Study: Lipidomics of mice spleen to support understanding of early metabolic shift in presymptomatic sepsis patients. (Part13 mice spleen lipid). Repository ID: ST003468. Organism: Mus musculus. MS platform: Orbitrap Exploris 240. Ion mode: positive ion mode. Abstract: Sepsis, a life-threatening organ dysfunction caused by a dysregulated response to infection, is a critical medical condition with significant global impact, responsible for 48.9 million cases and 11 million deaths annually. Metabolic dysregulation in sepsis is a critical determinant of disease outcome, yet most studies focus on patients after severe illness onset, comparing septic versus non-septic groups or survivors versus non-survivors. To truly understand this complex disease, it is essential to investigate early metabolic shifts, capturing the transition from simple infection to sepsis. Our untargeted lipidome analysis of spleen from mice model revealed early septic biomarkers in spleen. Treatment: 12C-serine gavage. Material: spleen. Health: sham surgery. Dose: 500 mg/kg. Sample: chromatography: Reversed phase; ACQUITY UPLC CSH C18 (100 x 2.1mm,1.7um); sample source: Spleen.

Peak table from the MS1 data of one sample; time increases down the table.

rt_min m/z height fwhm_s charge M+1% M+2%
6.12 786.528 6.5e5 3 - - -
6.14 853.164 8.8e5 7 - - -
6.14 782.561 7.0e5 7 - - -
6.15 738.508 1.5e6 7 1 48 -
6.15 223.064 6.9e5 5 - - -
6.16 891.277 1.9e6 7 - - -
6.16 877.262 1.9e6 8 - - -
6.16 268.978 1.3e6 7 - - -
6.16 851.113 1.1e6 6 - - -
6.16 357.067 9.1e5 6 - - -
6.16 833.589 8.7e5 8 - - -
6.16 225.043 8.4e5 7 - - -
6.16 212.816 8.3e5 7 - - -
6.16 835.230 6.6e5 5 - - -
6.16 213.065 6.1e5 7 - - -
6.17 864.266 1.7e6 7 1 88 88
6.17 853.356 1.2e6 7 - - -
6.17 371.101 1.2e6 7 - - -
6.17 285.010 1.1e6 6 - - -
6.17 445.120 1.0e6 8 - - -
6.17 212.566 9.5e5 6 - - -
6.17 857.203 8.8e5 7 1 83 -
6.17 227.450 8.7e5 5 - - -
6.17 212.810 6.4e5 6 - - -
6.17 415.037 6.3e5 5 - - -
6.17 308.026 6.2e5 8 - - -
6.17 300.145 5.2e5 86 - - -
6.18 203.086 2.0e6 7 - - -
6.18 359.028 1.9e6 6 - - -
6.18 356.070 1.1e6 5 - - -
6.18 429.089 8.8e5 6 - - -
6.19 950.321 5.4e5 7 - - -
6.21 832.585 1.3e6 8 - - -
6.22 842.590 9.1e5 7 1 63 -
6.22 718.539 7.8e5 10 - - -
6.23 564.251 8.2e5 5 - - -
6.24 566.250 2.5e5 4 - - -
6.24 344.228 2.1e5 62 - - -
6.25 609.189 4.0e5 5 - - -
6.25 350.892 2.2e5 20 - - -
6.25 528.411 1.8e5 20 - - -
6.27 654.247 3.2e5 4 - - -
6.27 288.922 2.7e5 29 - - -
6.28 519.139 7.3e5 5 1 43 31
6.28 376.295 4.1e5 5 2 43 -
6.28 610.189 2.7e5 4 - - -
6.29 582.473 1.5e6 6 1 42 13
6.29 751.583 7.6e5 6 1 48 12
6.29 758.276 3.9e5 7 - - -
6.29 759.277 3.1e5 6 1 58 49
6.29 564.075 2.1e5 6 - - -
6.30 744.260 2.1e6 7 1 65 47
6.30 707.169 9.3e5 7 1 57 47
6.30 579.106 3.8e5 6 1 58 38
6.30 728.231 2.9e5 5 1 69 -
6.30 810.529 1.8e5 11 - - -
6.30 716.437 1.7e5 10 - - -
6.32 563.074 4.0e5 7 - - -
6.32 716.230 3.5e5 6 1 52 37
6.32 728.537 3.2e5 7 - - -
6.33 890.575 2.8e5 6 1 52 -
6.34 739.526 3.4e5 5 - - -
6.34 802.163 1.8e5 7 1 76 43
6.35 726.530 1.9e6 6 1 47 -
6.35 740.548 9.6e5 6 1 52 17
6.35 864.228 8.8e5 7 1 85 73
6.35 681.472 7.5e5 6 1 55 13
6.35 819.173 6.1e5 7 1 78 57
6.35 804.551 5.5e5 7 1 52 -
6.35 810.601 2.7e5 8 - - -
6.35 986.215 2.2e5 12 1 96 95
6.35 724.515 2.2e5 6 1 70 -
6.35 878.241 2.1e5 3 1 77 82
6.35 857.128 2.1e5 7 1 82 77
6.37 768.553 1.8e6 7 1 55 15
6.37 912.197 7.3e5 7 1 86 84
6.37 940.229 3.0e5 7 1 92 83
6.37 841.154 2.7e5 7 1 58 74
6.37 729.122 1.7e5 4 1 66 43
6.38 968.260 2.7e5 9 1 88 79
6.40 714.507 3.9e5 7 1 50 -
6.40 786.529 3.2e5 7 1 41 -
6.42 450.431 8.2e5 7 1 34 -
6.45 626.216 2.0e6 10 1 60 -
6.45 856.585 3.4e5 9 1 52 19
6.46 522.150 1.1e6 7 1 50 33
6.46 654.247 2.1e5 9 - - -
6.47 761.202 5.8e5 7 1 76 33
6.47 560.903 2.7e5 8 1 34 -
6.49 628.216 8.2e5 9 1 38 15
6.49 760.200 7.4e5 7 - - -
6.49 892.258 3.0e5 7 1 74 70
6.49 801.161 1.7e5 7 - - -
6.51 871.570 5.8e5 10 1 45 -
6.52 593.158 2.8e5 5 1 57 -
6.53 716.229 8.6e5 8 1 72 -
6.53 888.594 3.5e5 9 - - -
6.53 719.228 2.8e5 7 - - -
6.53 670.241 2.3e5 8 1 66 -
6.53 424.363 1.8e5 19 - - -
